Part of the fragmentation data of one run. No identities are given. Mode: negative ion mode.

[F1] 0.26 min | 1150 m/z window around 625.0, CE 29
#ProductMz;Height
159.9;999
274.9;951
196.9;785
116.9;766
214.9;730
177.9;592
178.9;473
218.9;365
154.9;357
99.9;338
155.0;329
136.9;327
176.9;233
115.9;198
77.0;196
160.9;194
276.9;176
275.9;174
292.9;170
216.9;161

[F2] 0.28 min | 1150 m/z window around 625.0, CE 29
#ProductMz;Height
159.9;999
274.9;817
196.9;768
116.9;745
214.9;622
214.9;568
177.9;559
178.9;495
154.9;361
218.9;346
155.0;344
137.0;317
99.9;292
136.9;219
276.9;215
176.9;200
115.9;198
77.0;193
160.9;171
236.9;159
334.9;154

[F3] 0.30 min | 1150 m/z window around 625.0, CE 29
#ProductMz;Height
159.9;999
274.9;968
116.9;830
196.9;745
214.9;631
177.9;619
178.9;440
155.0;360
218.9;360
136.9;357
154.9;346
218.9;337
99.9;306
115.9;281
176.9;214
77.0;188
276.9;188
160.9;161

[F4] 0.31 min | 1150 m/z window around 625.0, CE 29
#ProductMz;Height
159.9;999
274.9;917
116.9;754
214.9;739
196.9;703
177.9;554
178.9;417
136.9;380
154.9;371
155.0;356
218.9;315
99.9;300
77.0;217
176.9;201
160.9;193
115.9;189
275.9;179
236.9;153

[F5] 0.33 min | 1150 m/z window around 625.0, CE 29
#ProductMz;Height
159.9;999
274.9;981
116.9;874
196.9;866
214.9;689
177.9;568
136.9;451
155.0;422
178.9;398
218.9;371
154.9;336
176.9;290
99.9;258
160.9;223
115.9;216
236.9;184
276.9;175
77.0;168

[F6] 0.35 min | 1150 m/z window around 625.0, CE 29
#ProductMz;Height
159.9;999
274.9;958
116.9;760
196.9;730
214.9;689
177.9;624
178.9;447
155.0;364
218.9;351
154.9;343
99.9;304
136.9;302
176.9;208
115.9;199
276.9;188
160.9;181
77.0;161

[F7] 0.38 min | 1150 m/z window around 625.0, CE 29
#ProductMz;Height
274.9;999
159.9;939
116.9;814
196.9;762
214.9;642
177.9;617
178.9;452
155.0;419
99.9;403
218.9;392
136.9;343
155.0;308
115.9;211
160.9;196
176.9;195
77.0;168
296.9;150
276.9;147

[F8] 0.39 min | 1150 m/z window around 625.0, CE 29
#ProductMz;Height
159.9;999
274.9;902
196.9;733
116.9;701
214.9;633
214.9;605
177.9;512
178.9;458
178.9;378
154.9;377
155.0;358
136.9;337
218.9;327
99.9;281
115.9;228
176.9;215
276.9;177
160.9;173
236.9;159
77.0;156
292.9;143
334.9;142

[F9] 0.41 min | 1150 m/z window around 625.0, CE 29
#ProductMz;Height
159.9;999
274.9;939
116.9;833
214.9;823
196.9;734
177.9;592
178.9;472
218.9;364
154.9;362
155.0;361
99.9;360
136.9;344
176.9;211
115.9;206
160.9;202
236.9;192
77.0;191
276.9;176
275.9;157
1136.2;151

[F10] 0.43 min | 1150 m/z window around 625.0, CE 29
#ProductMz;Height
159.9;999
274.9;971
196.9;843
116.9;819
214.9;727
177.9;607
178.9;541
155.0;468
137.0;388
99.9;355
218.9;325
136.9;242
115.9;237
160.9;208
176.9;203
176.9;200
77.0;194
275.9;169

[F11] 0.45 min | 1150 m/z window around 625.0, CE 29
#ProductMz;Height
274.9;999
159.9;962
196.9;843
116.9;807
214.9;668
177.9;592
155.0;459
178.9;431
136.9;397
218.9;341
99.9;318
214.9;275
176.9;242
77.0;241
160.9;234
236.9;202
137.0;186
115.9;185
276.9;159

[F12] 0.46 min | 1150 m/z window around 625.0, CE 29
#ProductMz;Height
303.2;999
159.9;656
274.9;656
116.9;525
885.5;503
196.9;475
214.9;433
885.6;391
283.3;362
177.9;349
214.9;330
419.3;329
279.2;300
281.2;293
886.6;292
255.2;279
178.9;271
155.0;265
255.2;235
327.2;234
137.0;222
304.2;218

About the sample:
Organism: Mus musculus
Instrument: Waters Xevo-G2-XS
Study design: Metabolomics comparison of resident thymic macrophages with peritoneal cavity macrophages from mice. The study asks which metabolic pathways, notably the pentose phosphate pathway, characterise thymic macrophages. Three biological replicates per cell type were measured in triplicate injections.
Material: macrophages
Method: reversed phase C18, negative mode, Xevo G2-XS
This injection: chromatography: Reversed phase; Acquity BEH C8 (100 x 2.1mm, 1.7um); cell type: peritoneal macropahge; biological repeat: 1
Dataset: Multiomics Analyses Reveal the Central Role of Pentose Phosphate Pathway in Resident Thymic Macrophages to Cope with Efferocytosis-Associated Stress
